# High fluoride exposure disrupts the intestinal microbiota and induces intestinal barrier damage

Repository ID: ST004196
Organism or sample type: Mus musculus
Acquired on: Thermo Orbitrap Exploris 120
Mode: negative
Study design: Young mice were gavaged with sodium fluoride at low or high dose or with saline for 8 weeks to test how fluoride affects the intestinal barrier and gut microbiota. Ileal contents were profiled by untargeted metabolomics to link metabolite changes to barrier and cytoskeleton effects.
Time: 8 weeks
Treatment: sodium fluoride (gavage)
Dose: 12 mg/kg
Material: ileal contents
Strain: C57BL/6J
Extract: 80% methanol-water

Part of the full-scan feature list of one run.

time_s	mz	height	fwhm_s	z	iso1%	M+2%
42	224.9793	2.1e6	2	-	-	-
42	266.0890	2.0e6	2	-	-	-
42	116.0351	9.3e5	5	-	-	-
42	138.9207	7.0e5	7	-	-	-
42	216.0988	5.8e5	2	-	-	-
42	231.9409	5.4e5	3	-	-	-
42	389.9787	4.9e5	2	-	-	-
42	116.0715	4.7e5	8	-	-	-
42	183.0158	3.6e5	1	-	-	-
42	263.0086	3.6e5	2	-	-	-
43	158.8464	7.2e5	10	-	-	-
43	129.0555	5.4e5	4	-	-	-
43	154.8982	6.5e5	7	-	-	-
43	237.9249	4.2e5	3	-	-	-
43	108.9018	7.1e5	8	-	-	-
43	140.9178	6.0e5	7	-	-	-
43	148.9495	3.4e5	8	-	-	-
43	281.9061	4.1e5	4	-	-	-
44	238.0248	1.3e6	2	-	-	-
44	295.9834	6.7e5	2	-	-	-
44	253.9988	6.5e5	2	-	-	-
44	259.9241	5.7e5	4	-	-	-
44	311.9575	4.4e5	2	-	-	-
44	156.8952	4.0e5	5	-	-	-
44	152.8834	4.0e5	5	-	-	-
44	385.0207	3.9e5	2	-	-	-
44	240.0222	3.5e5	2	-	-	-
44	279.9093	8.5e5	4	-	-	-
44	96.9219	6.1e5	9	-	-	-
44	297.9803	5.5e5	2	-	-	-
44	251.0778	4.0e5	7	-	-	-
45	180.0663	8.4e5	5	-	-	-
45	290.0625	3.3e5	3	-	-	-
45	187.8607	9.9e5	9	-	-	-
45	208.9846	6.3e5	6	-	-	-
45	119.9467	6.0e5	5	-	-	-
45	190.9725	5.9e5	8	-	-	-
45	189.8577	5.9e5	13	-	-	-
45	257.9719	3.5e5	5	-	-	-
46	246.9774	1.8e6	9	-	-	-
